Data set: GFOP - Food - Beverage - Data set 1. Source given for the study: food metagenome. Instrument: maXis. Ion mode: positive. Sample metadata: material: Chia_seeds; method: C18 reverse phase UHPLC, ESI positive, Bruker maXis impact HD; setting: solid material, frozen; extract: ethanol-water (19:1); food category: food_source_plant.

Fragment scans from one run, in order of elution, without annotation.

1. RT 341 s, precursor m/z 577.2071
137.0599:100 161.0625:29 215.0737:18 277.0864:13 289.0854:23 291.1013:14 297.1110:13 309.1120:11 319.0937:12 321.1122:20 337.1063:38 351.1244:24 363.1228:13 455.1486:47 456.1551:18 467.1492:15 469.1729:20 470.1706:12 481.1694:20 487.1712:17 499.1758:25 500.1810:12

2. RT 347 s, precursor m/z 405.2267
121.1031:3 161.1357:3 387.1613:3 403.2526:4 405.2252:100

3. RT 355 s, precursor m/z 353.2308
351.2136:79 353.2291:100

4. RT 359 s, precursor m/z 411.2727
281.1470:5 351.1833:13 369.1963:4 409.2560:21 411.2737:100

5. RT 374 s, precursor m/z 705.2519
131.0508:50 132.0526:11 137.0605:9 161.0613:65 163.0761:100 164.0782:11 179.0706:27 247.0965:9 291.1021:26 297.1151:9 309.1113:9 323.1296:79 324.1330:30 351.1211:11 365.1960:10 383.1511:48 384.1521:11 461.1826:32 462.1880:12 645.2328:33 646.2368:15 705.2524:70

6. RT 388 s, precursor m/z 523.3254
86.0974:3 104.1074:14 105.1104:6 125.0011:5 127.0053:2 184.0741:69 185.0784:33 186.0782:21 195.1008:4 211.0954:18 277.2139:2 335.2199:29 335.2595:5 336.2227:6 337.2666:3 502.3205:9 503.3247:2 505.3172:2 520.2656:2 520.3306:26 521.3287:11 523.3245:100

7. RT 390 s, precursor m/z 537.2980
86.0984:3 104.1078:31 146.9826:19 184.0747:3 317.1796:2 335.1910:3 335.2592:12 336.2621:2 437.2091:2 471.1819:3 481.2334:100 482.2368:16 500.3138:4 507.7618:2 537.2999:3

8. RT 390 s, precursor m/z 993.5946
104.1077:8 184.0742:15 481.2339:3 500.3152:4 518.3246:100 519.3273:28 520.3285:5 540.3057:11 541.3138:3

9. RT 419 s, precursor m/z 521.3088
86.0983:2 104.1078:25 146.9828:19 184.0748:14 313.2744:19 314.2779:6 339.2878:2 415.2245:2 459.2487:100 460.2526:41 461.2545:8 518.3220:14 519.3265:7 521.3108:3

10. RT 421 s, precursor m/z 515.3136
86.0974:3 104.1082:29 146.9829:15 184.0739:4 293.2134:3 313.2748:19 314.2765:3 415.2234:2 459.2488:100 460.2536:16 478.3302:3 515.3128:3

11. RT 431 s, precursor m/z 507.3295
125.0972:1 133.1014:1 184.0730:4 193.1179:1 195.1026:2 211.0954:14 212.0985:1 235.1333:1 280.2397:1 317.2093:1 319.2264:14 320.2304:3 321.2394:1 335.1890:1 335.2216:4 336.2191:1 429.3143:1 490.3200:2 491.3249:1 504.3283:2 505.3208:4 507.3293:100

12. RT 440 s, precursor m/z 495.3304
95.0885:3 104.1086:4 170.0811:3 184.0758:19 197.0791:13 198.0852:4 321.2409:8 322.2472:4 327.2899:4 337.2330:4 353.3072:11 492.3025:3 493.2787:3 493.3212:10 495.3301:100

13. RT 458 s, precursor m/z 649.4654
277.2177:1 279.2326:1 280.2342:1 293.2077:1 294.2186:1 319.2243:2 333.2108:2 335.1549:1 335.2207:7 336.2249:3 337.2372:10 338.2119:1 338.2402:2 339.1778:1 351.2174:3 353.2347:11 354.2347:3 491.3318:1 646.4361:5 647.3130:1 647.4481:21 649.4653:100

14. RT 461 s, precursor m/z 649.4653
189.1141:1 195.1027:1 277.2163:2 279.2326:2 317.2106:2 319.2260:3 333.1996:1 335.2202:12 336.2234:2 337.2353:10 338.2403:3 349.1978:1 351.2126:3 353.2320:10 354.2369:2 369.1621:1 375.2460:1 629.4387:1 631.4496:1 646.4386:5 647.4501:28 649.4634:100

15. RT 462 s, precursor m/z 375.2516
81.0712:5 93.0728:5 95.0870:11 109.1041:5 119.0882:9 121.1046:8 131.0006:13 133.0981:5 147.1167:5 149.0150:13 262.2130:5 317.1775:13 335.1874:12 336.1964:14 375.2496:100

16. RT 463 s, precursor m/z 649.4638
123.1171:1 149.1325:1 184.0758:2 261.2225:1 279.2388:1 299.1985:2 317.2135:2 319.2247:3 333.2055:2 335.2211:15 336.2233:3 337.2355:15 338.2367:3 351.2164:2 353.2308:11 354.2226:1 375.2544:2 629.4361:1 631.4487:2 646.4345:10 647.4479:46 649.4636:100

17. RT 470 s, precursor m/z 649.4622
151.1148:2 195.0988:4 277.2176:4 293.2046:3 295.2267:2 317.2130:3 319.2286:4 333.2019:3 335.2207:24 336.2213:6 337.2354:23 338.2409:4 339.1774:2 339.2495:2 351.2172:8 353.1895:2 353.2305:13 354.2382:4 631.4477:3 646.4363:17 647.4498:66 649.4646:100

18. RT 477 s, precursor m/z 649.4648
184.0760:2 195.1005:4 196.1011:2 277.2181:1 293.2153:1 295.2263:2 299.2569:3 321.2404:3 335.2190:12 336.2223:2 337.2364:18 338.2406:4 339.2502:2 351.2150:3 353.2305:17 354.2361:5 493.3910:1 628.4256:2 631.4530:2 646.4401:8 647.4490:29 649.4651:100

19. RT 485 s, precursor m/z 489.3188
95.0880:4 109.1017:5 133.1016:4 195.1023:4 211.0955:100 301.2185:4 487.3214:19 487.3600:92 489.3219:15

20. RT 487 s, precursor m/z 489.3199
211.0957:29 212.0989:4 301.2115:4 319.2328:2 487.3607:100 489.3163:8

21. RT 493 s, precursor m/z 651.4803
147.1218:2 155.1084:2 277.2188:3 317.2121:2 319.2261:2 321.2414:2 335.2197:27 336.2217:6 337.2344:18 338.2365:4 339.2513:22 340.2549:3 351.1750:2 351.2182:4 352.2166:3 353.2288:12 354.2354:2 647.4502:3 648.4526:27 649.3171:2 649.4640:74 651.4797:100

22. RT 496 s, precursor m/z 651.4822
109.1015:2 155.1089:2 189.1061:2 277.2143:4 279.2230:3 291.1948:2 295.2348:3 335.2186:10 336.2282:4 337.2022:3 337.2316:11 339.2538:15 351.2165:8 353.1983:5 353.2329:18 354.2375:4 369.2255:3 647.4567:2 648.4537:18 649.4637:63 651.4797:100

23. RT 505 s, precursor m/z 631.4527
133.0915:4 263.2398:4 277.2180:6 278.2203:3 279.2287:4 299.2604:6 317.2085:20 318.2114:6 319.2274:17 321.2378:6 335.2197:44 336.2235:6 337.2319:8 353.2261:4 415.2596:4 611.4306:4 613.4464:9 614.4423:5 615.4575:8 628.4304:7 629.4390:86 631.4545:100

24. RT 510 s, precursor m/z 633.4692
317.2125:5 318.2101:3 319.2252:9 320.2216:3 321.2422:9 322.2432:4 333.1984:2 335.2211:34 336.2259:11 337.2354:7 338.2376:2 351.2209:3 353.2305:19 354.2403:3 612.4332:2 613.4396:7 615.4565:7 616.4687:3 630.4470:15 631.3839:5 631.4545:66 633.4679:100

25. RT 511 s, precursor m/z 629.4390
133.0953:5 135.1161:7 137.1301:7 189.1122:6 195.1410:6 275.1998:6 277.2163:11 279.2323:11 317.2063:32 319.2293:6 321.2387:6 333.2055:17 335.2205:57 336.2215:6 337.2358:12 353.2276:34 613.4423:12 614.4472:5 615.4591:6 626.4057:6 627.4178:30 629.4399:100

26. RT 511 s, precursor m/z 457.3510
457.3500:100

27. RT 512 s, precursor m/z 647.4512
277.2188:6 293.2112:4 319.2282:5 331.1914:3 332.1923:7 335.2171:9 336.2245:4 337.2379:6 338.2457:4 347.1829:6 349.1970:10 351.2146:11 352.2171:4 353.2328:21 354.2338:4 367.2112:5 369.1959:4 629.4346:6 644.4245:24 645.3422:5 645.4331:67 647.4481:100

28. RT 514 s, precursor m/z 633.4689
195.1006:2 301.2163:2 317.2094:6 318.2128:4 319.2248:13 320.2278:2 321.2406:12 322.2448:2 333.2054:4 335.2201:42 336.2237:11 337.2351:7 353.2306:20 354.2358:3 613.4445:9 614.4454:3 615.4604:6 616.4635:3 630.4424:12 631.4534:74 633.4692:100

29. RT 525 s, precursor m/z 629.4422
133.1048:5 161.1326:5 277.2161:10 279.2324:11 293.2155:5 295.2263:5 317.2073:39 319.2262:24 320.2258:7 321.2439:14 331.1921:6 333.2051:6 335.2206:60 336.2214:12 337.2395:14 353.2310:19 611.4308:5 613.4445:5 615.4529:6 626.4076:8 627.4198:24 629.4382:100

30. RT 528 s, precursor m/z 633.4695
109.1028:2 147.1209:1 317.2110:4 318.2136:3 319.2245:13 320.2326:3 321.2411:8 322.2356:1 333.2027:2 335.2207:27 336.2235:5 337.2345:8 339.2481:3 353.2311:19 354.2296:4 533.3838:1 613.4404:2 615.4604:7 616.4633:3 630.4415:12 631.4561:58 633.4693:100
